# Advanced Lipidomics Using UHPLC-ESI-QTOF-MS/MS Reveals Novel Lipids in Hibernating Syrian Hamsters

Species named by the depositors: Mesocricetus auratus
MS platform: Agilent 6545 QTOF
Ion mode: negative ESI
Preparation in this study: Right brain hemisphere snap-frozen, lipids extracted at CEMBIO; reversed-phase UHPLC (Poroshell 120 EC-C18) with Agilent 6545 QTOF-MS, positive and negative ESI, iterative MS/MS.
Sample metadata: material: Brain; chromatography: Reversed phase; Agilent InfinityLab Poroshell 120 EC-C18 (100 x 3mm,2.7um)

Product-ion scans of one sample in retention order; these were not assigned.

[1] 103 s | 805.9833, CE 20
<mz>142.171 158.996 168.818 190.146 453.134 524.291 550.315 594.802 640.188 664.747 678.064 690.399 723.287 805.983</mz>
<intensity>7 6 7 10 10 10 6 14 9 9 7 8 10 100</intensity>

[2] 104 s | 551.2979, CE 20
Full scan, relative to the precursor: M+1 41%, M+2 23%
<mz>52.005 59.013 78.919 94.855 113.023 123.056 131.035 255.236 295.052 327.229 387.902 437.267 509.690 551.296</mz>
<intensity>7 7 13 8 16 16 100 15 10 9 7 40 7 46</intensity>

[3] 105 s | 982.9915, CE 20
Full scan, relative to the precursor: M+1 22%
<mz>61.989 120.000 239.060 469.945 570.739 805.972 806.978 808.988 810.338 860.522 933.390 950.100 962.598 982.995</mz>
<intensity>100 10 14 14 19 11 12 27 13 15 16 17 13 46</intensity>

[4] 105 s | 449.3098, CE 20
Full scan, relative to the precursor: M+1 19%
<mz>59.013 89.110 102.026 141.014 188.958 227.110 297.156 297.248 355.695 402.722 404.096 406.314 411.147 432.318</mz>
<intensity>100 18 13 13 11 14 10 10 9 16 15 10 11 11</intensity>

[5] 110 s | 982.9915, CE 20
<mz>61.989 233.868 276.230 404.935 447.867 461.337 466.066 530.829 554.456 806.989 807.988 808.992 811.090 982.987</mz>
<intensity>100 8 12 7 8 8 5 6 6 8 15 18 4 16</intensity>

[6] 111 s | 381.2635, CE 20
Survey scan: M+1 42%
<mz>101.024 101.969 196.035 223.018 283.262 319.223</mz>
<intensity>100 8 7 4 6 5</intensity>

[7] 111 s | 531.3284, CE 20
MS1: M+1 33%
<mz>59.014 85.007 158.201 189.948 229.957 253.219 314.190 348.936 368.888 403.314 433.334 449.325 450.327 531.327</mz>
<intensity>30 15 14 10 12 13 11 12 15 10 19 100 10 60</intensity>

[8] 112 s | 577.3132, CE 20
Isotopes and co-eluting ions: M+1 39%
<mz>43.000 101.960 112.986 131.036 206.966 255.964 262.875 297.240 341.190 434.808 458.913 463.282 498.062 577.316</mz>
<intensity>60 24 30 25 27 36 38 21 26 27 22 100 20 49</intensity>

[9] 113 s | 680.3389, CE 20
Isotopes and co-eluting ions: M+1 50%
<mz>144.836 279.092 304.726 365.023 393.810 437.265 441.014 520.289 549.323 583.734 593.312 596.175 607.368 680.338</mz>
<intensity>11 9 9 14 12 28 9 12 23 10 30 9 12 100</intensity>

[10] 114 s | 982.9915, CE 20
<mz>61.987 105.106 289.996 524.093 806.989 807.993 808.993 819.324 898.249 958.474 962.006 962.211 962.804 982.992</mz>
<intensity>62 22 23 24 31 34 63 20 26 23 22 35 34 100</intensity>

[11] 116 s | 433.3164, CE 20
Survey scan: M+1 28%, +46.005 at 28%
<mz>59.014 75.920 124.006 145.109 151.026 222.912 223.135 230.946 248.996 251.111 290.906 412.967</mz>
<intensity>100 5 13 8 30 10 16 9 7 5 7 8</intensity>

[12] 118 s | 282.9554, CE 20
<mz>57.036 78.959 141.092 150.989 160.129 180.920 182.837 184.929 200.927 205.952 231.252 237.222 265.254 281.213</mz>
<intensity>23 100 20 20 16 27 24 34 52 23 20 84 28 20</intensity>

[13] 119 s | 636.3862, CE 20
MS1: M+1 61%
<mz>58.037 68.059 112.982 173.081 199.824 255.230 389.957 399.082 440.964 471.921 509.094 511.968 577.313 636.385</mz>
<intensity>37 19 22 52 18 94 24 22 18 27 26 22 27 100</intensity>

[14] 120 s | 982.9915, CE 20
<mz>61.989 94.981 135.029 141.018 238.944 553.614 597.702 782.517 806.993 808.982 827.981 879.442 938.961 982.991</mz>
<intensity>100 8 11 10 10 11 14 9 9 11 10 9 11 15</intensity>

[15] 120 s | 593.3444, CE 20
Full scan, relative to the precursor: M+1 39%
<mz>149.058 173.080 187.095 230.970 245.139 265.007 265.043 327.963 346.997 355.053 423.248 462.188 520.511 593.344</mz>
<intensity>9 30 39 18 14 9 13 10 9 13 9 11 10 100</intensity>

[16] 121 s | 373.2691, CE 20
<mz>42.999 59.013 121.029 153.962 245.825 248.021 248.102 254.315 257.138 295.965 299.262 329.090 329.325 348.754</mz>
<intensity>19 100 6 6 7 11 6 5 8 9 11 5 5 9</intensity>

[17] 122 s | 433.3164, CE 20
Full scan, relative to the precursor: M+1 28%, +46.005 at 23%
<mz>42.951 59.014 80.967 137.057 181.088 227.809 252.915 281.231 284.009 333.169 360.982 371.327 415.315</mz>
<intensity>6 100 10 5 5 4 7 4 6 5 6 15 12</intensity>

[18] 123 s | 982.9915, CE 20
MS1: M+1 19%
<mz>61.989 163.897 248.738 358.931 452.267 494.941 518.256 545.591 606.879 629.537 808.995 814.378 935.667 982.987</mz>
<intensity>100 7 10 10 6 13 6 8 7 8 15 9 9 17</intensity>

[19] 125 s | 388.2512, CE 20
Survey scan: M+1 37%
<mz>59.013 66.019 79.957 80.966 100.933 124.963 131.837 134.042 222.904 228.845 288.286 289.237 340.093 388.252</mz>
<intensity>12 6 9 6 11 5 7 9 9 7 6 5 7 100</intensity>

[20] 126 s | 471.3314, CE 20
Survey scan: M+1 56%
<mz>61.989 83.049 130.945 144.970 201.235 209.146 229.105 281.964 298.133 300.177 306.988 400.110 451.328 452.328</mz>
<intensity>14 8 8 11 8 8 16 8 9 7 10 11 100 8</intensity>

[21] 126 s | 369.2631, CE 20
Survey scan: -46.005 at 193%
<mz>59.016 89.023 101.014 104.036 123.971 124.110 133.893 204.966 297.241 326.266 337.262 348.916 350.997 351.283</mz>
<intensity>9 100 13 14 9 8 13 7 68 8 8 5 11 13</intensity>

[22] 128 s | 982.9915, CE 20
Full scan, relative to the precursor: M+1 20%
<mz>61.989 121.917 237.239 309.080 453.415 746.850 806.991 807.058 807.986 808.993 820.052 938.781 962.749 982.989</mz>
<intensity>100 10 19 11 14 13 26 16 18 47 10 9 10 26</intensity>

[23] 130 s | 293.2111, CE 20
<mz>78.959 97.027 126.096 136.089 192.114 207.266 221.154 238.939 260.795 293.210</mz>
<intensity>18 14 5 5 12 4 30 9 3 100</intensity>

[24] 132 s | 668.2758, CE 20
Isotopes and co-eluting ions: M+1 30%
<mz>64.013 287.790 301.998 337.228 406.951 465.761 484.948 486.702 526.242 549.316 561.937 564.401 568.262 668.277</mz>
<intensity>9 11 10 8 11 9 10 13 11 10 11 8 34 100</intensity>

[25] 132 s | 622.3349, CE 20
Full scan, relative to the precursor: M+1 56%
<mz>59.016 113.023 131.034 141.014 238.053 240.121 283.264 422.838 505.127 508.302 522.319 546.460 597.626 622.333</mz>
<intensity>16 15 16 20 13 10 14 10 11 33 63 12 9 100</intensity>

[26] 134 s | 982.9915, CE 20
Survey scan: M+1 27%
<mz>61.988 136.844 268.700 399.186 507.207 603.955 686.106 806.988 807.996 808.988 863.887 909.551 980.187 982.993</mz>
<intensity>100 8 12 6 6 9 7 18 18 17 14 7 6 14</intensity>

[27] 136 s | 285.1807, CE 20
<mz>59.014 61.988 130.084 151.185 205.070 225.162 237.221 239.238</mz>
<intensity>29 9 5 5 4 17 6 100</intensity>

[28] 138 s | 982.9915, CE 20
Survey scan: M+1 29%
<mz>61.989 272.174 299.985 339.234 402.115 509.158 805.982 806.982 807.989 808.994 833.390 904.434 958.065 982.989</mz>
<intensity>100 10 9 13 8 10 10 21 17 36 8 8 13 13</intensity>

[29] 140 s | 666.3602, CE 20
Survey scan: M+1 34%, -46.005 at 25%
<mz>61.987 78.959 115.038 199.171 255.080 255.230 313.384 322.923 335.832 418.671 579.300 579.331 580.332 666.362</mz>
<intensity>24 83 23 16 16 23 20 23 25 23 18 79 29 100</intensity>

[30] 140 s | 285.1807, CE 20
<mz>59.014 73.026 96.009 100.966 127.117 161.964 196.902 197.043 239.180 239.238 242.908 251.840</mz>
<intensity>100 6 14 13 5 4 6 11 8 94 7 7</intensity>

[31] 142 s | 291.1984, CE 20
<mz>79.957 81.986 94.997 112.091 135.030 143.068 149.845 183.900 189.240 225.218 233.900 254.998 271.173 291.199</mz>
<intensity>47 6 4 10 4 12 5 4 8 3 2 2 2 100</intensity>

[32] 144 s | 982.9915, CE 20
<mz>61.988 267.121 341.382 453.689 461.651 597.202 675.154 806.978 807.987 808.993 813.003 901.197 940.253 982.989</mz>
<intensity>100 10 8 8 7 6 6 12 26 25 9 8 9 33</intensity>

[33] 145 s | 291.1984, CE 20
<mz>52.031 79.957 88.884 105.998 125.024 161.062 167.108 178.122 196.912 241.951 270.920 271.012 291.199</mz>
<intensity>2 18 11 2 3 4 4 11 3 2 7 12 100</intensity>

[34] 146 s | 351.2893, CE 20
<mz>58.024 71.012 125.847 163.861 186.929 221.159 253.220 255.228 269.250 285.232 293.193 332.655 348.222 351.288</mz>
<intensity>7 9 9 16 6 5 15 6 15 8 8 11 5 100</intensity>

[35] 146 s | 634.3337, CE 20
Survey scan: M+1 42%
<mz>71.890 127.039 178.981 196.038 240.154 243.017 262.989 276.710 283.258 301.279 309.202 400.784 480.308 634.336</mz>
<intensity>4 4 5 7 4 8 8 6 6 5 4 5 25 100</intensity>

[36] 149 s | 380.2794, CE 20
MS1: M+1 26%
<mz>41.997 70.043 84.047 225.250 294.246 295.225 298.158 304.267 308.295 336.296 348.877 361.842 363.270 380.281</mz>
<intensity>13 12 13 10 39 14 9 14 13 10 7 14 17 100</intensity>

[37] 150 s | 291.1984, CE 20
<mz>51.035 74.099 79.957 105.009 135.079 172.148 196.878 208.137 215.944 287.108 291.199</mz>
<intensity>6 13 52 7 16 4 3 8 2 3 100</intensity>

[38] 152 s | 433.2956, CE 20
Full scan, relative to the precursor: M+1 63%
<mz>59.014 83.050 111.044 150.075 171.038 185.943 265.072 276.205 357.281 362.740 371.290 376.260 387.327 433.295</mz>
<intensity>100 13 18 13 13 17 17 13 14 16 12 14 16 88</intensity>

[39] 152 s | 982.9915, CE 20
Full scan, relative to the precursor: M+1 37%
<mz>61.988 79.916 179.977 239.878 306.180 408.011 483.207 699.294 763.734 807.007 807.988 808.995 895.426 982.986</mz>
<intensity>100 8 9 9 18 14 12 9 7 15 13 52 11 31</intensity>

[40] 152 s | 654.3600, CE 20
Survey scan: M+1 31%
<mz>115.038 117.056 173.043 191.052 224.957 283.264 302.916 407.926 438.276 480.308 573.161 594.385 622.339 654.360</mz>
<intensity>7 14 13 9 8 11 6 6 7 95 12 8 9 100</intensity>

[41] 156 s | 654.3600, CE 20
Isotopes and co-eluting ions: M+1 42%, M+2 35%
<mz>158.974 166.187 283.264 348.047 378.967 392.220 392.985 453.949 470.865 480.308 595.414 623.335 625.841 654.361</mz>
<intensity>17 19 38 10 9 9 12 14 10 49 10 9 21 100</intensity>

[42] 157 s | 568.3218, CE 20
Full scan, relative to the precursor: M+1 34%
<mz>101.024 112.928 124.921 255.233 262.009 452.277 452.683 471.016 497.054 536.297 554.015 568.326</mz>
<intensity>100 6 5 28 9 31 4 4 8 12 9 12</intensity>

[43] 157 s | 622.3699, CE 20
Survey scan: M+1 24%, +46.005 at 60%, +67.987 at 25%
<mz>65.002 78.959 99.008 115.038 131.035 132.034 283.265 427.052 481.191 508.335 563.296 603.280 611.625 622.371</mz>
<intensity>16 11 69 7 100 6 36 7 6 20 14 10 7 40</intensity>

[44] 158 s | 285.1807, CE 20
<mz>59.014 98.036 135.045 155.045 178.179 185.118 197.157 225.162 239.234</mz>
<intensity>100 14 4 12 5 12 18 28 38</intensity>

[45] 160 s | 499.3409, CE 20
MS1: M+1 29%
<mz>67.077 71.013 85.008 111.084 115.001 116.039 158.975 196.036 234.017 303.256 379.313 415.321 460.899 499.341</mz>
<intensity>8 26 15 8 25 11 14 17 11 7 7 6 11 100</intensity>

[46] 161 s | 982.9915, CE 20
<mz>61.018 61.989 172.058 299.055 347.898 441.061 602.453 609.356 805.982 806.987 807.993 808.992 978.867 982.986</mz>
<intensity>13 100 7 13 7 7 15 9 9 13 16 37 8 32</intensity>

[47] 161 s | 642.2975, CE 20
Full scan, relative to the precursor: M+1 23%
<mz>59.013 112.985 115.039 281.247 378.021 385.714 394.942 478.294 479.298 500.278 520.265 540.274 560.295 610.325</mz>
<intensity>7 9 6 35 9 5 9 100 5 5 8 12 20 5</intensity>

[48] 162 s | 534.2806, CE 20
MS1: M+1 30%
<mz>61.986 105.948 196.037 255.231 256.236 370.969 452.277 534.280</mz>
<intensity>9 11 4 41 9 5 100 12</intensity>

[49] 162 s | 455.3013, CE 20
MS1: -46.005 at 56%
<mz>59.013 83.050 99.008 127.037 143.072 179.893 236.967 257.238 294.353 403.258 427.286</mz>
<intensity>7 13 100 4 10 6 6 5 5 4 5</intensity>

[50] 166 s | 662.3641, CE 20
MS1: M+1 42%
<mz>59.013 141.016 142.019 252.192 407.835 414.812 437.268 447.838 499.241 506.331 510.452 522.320 603.323 662.362</mz>
<intensity>36 100 9 6 7 8 11 7 8 11 7 5 10 10</intensity>

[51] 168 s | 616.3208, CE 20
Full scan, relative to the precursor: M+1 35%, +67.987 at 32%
<mz>61.986 196.037 216.849 252.987 283.269 314.813 394.341 417.239 474.262 480.309 503.293 534.272 575.759 616.322</mz>
<intensity>3 4 4 3 5 3 4 3 3 7 4 3 2 100</intensity>

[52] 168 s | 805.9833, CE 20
<mz>61.989 83.023 89.005 126.937 159.145 413.094 435.243 676.355 678.390 685.241 702.781 726.464 787.726 805.984</mz>
<intensity>8 11 8 8 8 13 8 9 7 8 10 14 7 100</intensity>

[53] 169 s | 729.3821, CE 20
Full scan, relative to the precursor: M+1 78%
<mz>141.013 152.994 228.836 241.011 260.795 309.245 441.310 552.012 579.744 687.262 697.362 698.357 702.468 729.382</mz>
<intensity>13 7 7 10 8 8 10 9 9 7 16 10 9 100</intensity>

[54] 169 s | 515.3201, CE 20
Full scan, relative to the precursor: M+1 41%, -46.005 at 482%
<mz>61.989 83.047 113.024 116.039 117.037 131.035 171.101 208.965 281.247 323.174 367.028 380.289 381.279 412.903</mz>
<intensity>17 12 14 50 100 33 12 11 15 10 10 10 50 14</intensity>

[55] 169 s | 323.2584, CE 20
<mz>115.942 131.089 133.038 142.959 158.936 163.110 178.099 202.863 265.146 279.269 288.782 294.902 302.699 323.259</mz>
<intensity>27 40 24 7 19 33 31 16 25 90 22 13 16 100</intensity>

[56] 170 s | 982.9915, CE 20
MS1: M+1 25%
<mz>60.017 61.988 96.969 122.967 183.025 207.056 383.197 398.083 401.425 457.285 806.989 807.994 808.993 982.988</mz>
<intensity>13 100 13 9 10 8 7 11 7 7 17 35 14 14</intensity>

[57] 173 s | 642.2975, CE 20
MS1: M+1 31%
<mz>95.049 147.002 192.149 233.953 267.227 281.238 300.010 301.092 341.196 360.994 388.894 478.292 560.299 610.331</mz>
<intensity>11 13 12 14 14 12 14 18 11 15 11 100 49 23</intensity>

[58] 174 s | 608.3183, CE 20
<mz>44.005 95.049 115.042 117.022 145.047 223.227 255.236 346.946 419.253 428.892 437.268 480.315 521.289 572.978</mz>
<intensity>19 54 34 25 33 19 37 28 57 19 100 27 42 20</intensity>

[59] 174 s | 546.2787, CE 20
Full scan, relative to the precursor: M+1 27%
<mz>59.014 92.918 152.994 205.988 240.030 252.247 270.169 280.021 340.933 382.990 418.047 436.026 440.030 546.281</mz>
<intensity>10 11 34 12 7 10 5 7 5 7 5 6 6 100</intensity>

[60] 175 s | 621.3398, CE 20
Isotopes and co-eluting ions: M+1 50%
<mz>142.018 157.051 187.057 196.046 212.132 259.093 283.262 291.196 359.005 359.077 375.141 433.273 537.979 621.340</mz>
<intensity>6 7 7 7 6 9 15 8 17 8 6 6 6 100</intensity>

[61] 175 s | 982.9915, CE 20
<mz>61.989 139.959 236.028 325.139 589.802 693.974 743.302 796.411 805.982 806.990 808.993 810.160 855.294 901.113</mz>
<intensity>100 12 9 16 10 13 10 16 10 32 16 9 9 15</intensity>

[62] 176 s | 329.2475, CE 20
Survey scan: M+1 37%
<mz>44.037 59.013 69.033 92.902 112.868 144.865 164.939 186.935 231.211 241.994 244.927 247.096 257.238 284.997</mz>
<intensity>22 75 39 37 21 37 40 81 100 23 25 69 56 47</intensity>

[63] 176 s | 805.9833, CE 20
<mz>277.302 315.942 383.690 523.952 543.959 564.310 565.938 647.577 687.362 706.076 721.662 787.442 788.507 805.985</mz>
<intensity>8 6 6 10 9 5 8 7 5 9 6 12 8 100</intensity>

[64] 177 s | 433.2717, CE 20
<mz>78.956 110.986 135.030 136.032 152.994 167.010 200.109 348.104 350.189 351.322 359.278 399.326 415.321 433.273</mz>
<intensity>18 20 74 14 13 35 20 21 14 14 18 20 77 100</intensity>

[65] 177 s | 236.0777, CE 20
<mz>48.974 59.887 66.093 79.938 114.038 116.052 126.131 128.146 132.047 164.133 166.012 169.804 189.097 189.900</mz>
<intensity>30 38 53 67 53 95 44 83 100 86 34 8 10 27</intensity>

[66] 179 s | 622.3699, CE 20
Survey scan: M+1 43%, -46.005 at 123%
<mz>99.854 159.066 202.107 208.895 223.018 244.938 270.983 283.263 359.906 442.877 535.226 541.142 590.742 622.372</mz>
<intensity>9 48 10 9 11 7 10 14 8 7 10 8 8 100</intensity>

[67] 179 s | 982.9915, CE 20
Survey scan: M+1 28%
<mz>61.989 62.021 127.898 375.218 382.860 398.839 415.704 693.205 806.969 808.994 858.200 956.141 959.779 982.996</mz>
<intensity>100 12 12 13 12 10 10 10 14 54 10 11 12 10</intensity>

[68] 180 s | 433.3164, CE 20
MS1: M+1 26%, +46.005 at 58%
<mz>59.013 102.975 135.030 299.978 326.191 332.149 413.172 415.320</mz>
<intensity>13 5 100 5 7 4 5 15</intensity>

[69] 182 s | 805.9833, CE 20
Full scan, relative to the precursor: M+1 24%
<mz>84.012 85.028 116.928 133.846 150.844 183.792 405.263 457.233 543.959 563.724 581.813 619.018 642.969 805.983</mz>
<intensity>5 7 4 5 6 4 6 6 4 5 8 4 4 100</intensity>

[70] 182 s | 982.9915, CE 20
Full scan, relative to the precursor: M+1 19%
<mz>61.988 127.066 193.969 283.269 289.174 301.159 301.998 435.503 604.962 771.455 806.978 807.986 808.993 982.992</mz>
<intensity>100 7 18 8 7 8 9 11 8 8 8 19 28 13</intensity>

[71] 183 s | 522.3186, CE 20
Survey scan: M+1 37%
<mz>54.017 69.997 100.937 112.984 146.036 150.980 152.998 283.264 298.896 325.269 326.932 419.255 438.154 522.319</mz>
<intensity>7 7 7 25 24 13 5 100 6 16 9 8 13 59</intensity>

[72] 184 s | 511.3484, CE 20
<mz>255.232 451.328</mz>
<intensity>100 5</intensity>

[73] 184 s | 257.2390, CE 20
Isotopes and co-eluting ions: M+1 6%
<mz>44.997 120.136 171.879 257.239</mz>
<intensity>3 2 1 100</intensity>

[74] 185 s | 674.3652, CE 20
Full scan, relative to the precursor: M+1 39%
<mz>123.083 155.073 255.232 256.231 283.264 303.062 313.188 323.191 419.255 437.267 587.336 588.344 656.362 674.368</mz>
<intensity>12 15 27 9 19 10 12 13 39 59 79 17 20 100</intensity>

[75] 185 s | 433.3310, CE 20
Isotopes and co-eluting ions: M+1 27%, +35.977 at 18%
<mz>59.013 76.990 87.043 92.947 135.029 227.970 251.169 337.234 344.149 350.300 370.063 377.852 397.096 433.331</mz>
<intensity>16 10 8 3 14 5 3 5 5 7 4 4 6 100</intensity>

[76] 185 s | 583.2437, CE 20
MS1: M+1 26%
<mz>66.062 141.016 152.084 202.995 259.321 265.140 310.910 337.235 337.273 338.238 419.240 420.237 453.280 491.321</mz>
<intensity>5 50 13 7 6 5 6 100 6 19 7 6 6 9</intensity>

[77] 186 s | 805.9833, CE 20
<mz>56.082 141.018 164.891 223.844 261.172 267.870 568.653 590.884 643.472 725.900 778.375 788.505 796.912 805.984</mz>
<intensity>4 8 4 5 5 6 4 4 4 4 5 6 5 100</intensity>

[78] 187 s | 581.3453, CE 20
<mz>46.978 110.986 115.039 152.837 204.941 223.059 255.237 283.264 311.173 338.237 346.849 451.087 451.279 581.342</mz>
<intensity>12 22 100 27 16 12 27 60 22 15 15 14 19 44</intensity>

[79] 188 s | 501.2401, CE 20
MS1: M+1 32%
<mz>141.017 143.035 172.071 215.033 238.955 245.118 252.860 255.232 319.683 337.235 341.206 368.454 439.342 483.324</mz>
<intensity>23 95 7 14 11 10 4 20 8 100 12 8 21 6</intensity>

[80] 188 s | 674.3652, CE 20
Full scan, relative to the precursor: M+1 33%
<mz>69.049 152.995 183.002 255.230 283.269 347.011 418.338 419.682 437.264 587.336 614.969 631.347 654.379 674.368</mz>
<intensity>18 65 36 19 37 31 26 32 34 35 20 29 17 100</intensity>

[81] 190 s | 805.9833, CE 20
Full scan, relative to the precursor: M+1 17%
<mz>115.038 118.024 196.108 212.091 280.143 478.124 518.499 576.894 608.223 648.877 774.412 774.448 788.448 805.981</mz>
<intensity>9 9 12 15 10 10 10 9 8 12 12 7 10 100</intensity>

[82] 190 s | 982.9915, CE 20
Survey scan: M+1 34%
<mz>61.989 92.100 112.984 144.998 392.872 455.045 806.989 807.945 808.988 811.092 856.266 863.430 906.534 982.979</mz>
<intensity>100 11 12 10 10 14 34 8 39 7 7 8 9 13</intensity>

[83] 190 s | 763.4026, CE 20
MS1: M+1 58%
<mz>48.959 78.959 140.009 199.939 255.236 312.173 317.076 337.233 364.138 403.097 456.988 501.969 756.940 763.400</mz>
<intensity>9 4 6 6 4 8 4 4 8 7 5 5 5 100</intensity>

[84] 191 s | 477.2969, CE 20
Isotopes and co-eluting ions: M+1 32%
<mz>59.013 142.832 164.049 185.021 194.215 205.060 220.212 286.207 309.279 310.280 373.272 394.854 395.134 477.304</mz>
<intensity>41 8 12 24 10 8 12 8 100 42 9 14 8 11</intensity>

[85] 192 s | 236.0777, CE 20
<mz>55.936 79.938 123.905 174.813 177.094 208.995 214.234 218.156 236.079</mz>
<intensity>14 100 13 34 43 25 18 50 11</intensity>

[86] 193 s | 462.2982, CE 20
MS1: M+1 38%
<mz>61.989 94.082 97.068 140.013 196.036 219.967 265.254 278.001 281.243 282.251 364.861 367.957 458.810 462.299</mz>
<intensity>9 4 6 4 27 5 9 7 4 6 5 3 6 100</intensity>

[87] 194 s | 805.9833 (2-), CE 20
<mz>67.899 85.006 94.433 197.429 305.930 442.456 500.206 508.334 684.804 689.505 773.493 805.984 1259.077 1449.819</mz>
<intensity>20 20 17 14 28 20 16 20 14 18 14 100 16 17</intensity>

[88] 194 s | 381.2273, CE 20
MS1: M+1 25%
<mz>59.013 61.019 98.971 224.124 281.217 281.247 282.252 283.255 309.282</mz>
<intensity>7 7 38 4 10 100 10 15 7</intensity>

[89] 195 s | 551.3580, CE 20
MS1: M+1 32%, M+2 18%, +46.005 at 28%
<mz>78.959 85.031 119.049 149.061 167.070 171.065 193.050 211.060 246.982 283.264 287.166 404.452 497.939 551.358</mz>
<intensity>8 11 15 6 100 8 6 11 7 47 7 7 8 27</intensity>

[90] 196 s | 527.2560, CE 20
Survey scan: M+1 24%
<mz>59.013 125.061 141.016 169.051 281.247 282.247 282.956 283.257 363.251 364.253 451.328 512.417</mz>
<intensity>13 9 44 9 43 7 4 4 100 10 4 5</intensity>

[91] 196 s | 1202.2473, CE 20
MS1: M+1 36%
<mz>172.984 281.249 347.153 521.155 581.954 805.986 806.996 951.520 962.482 1047.163 1179.485 1202.251</mz>
<intensity>6 49 5 9 4 100 8 4 4 4 4 28</intensity>
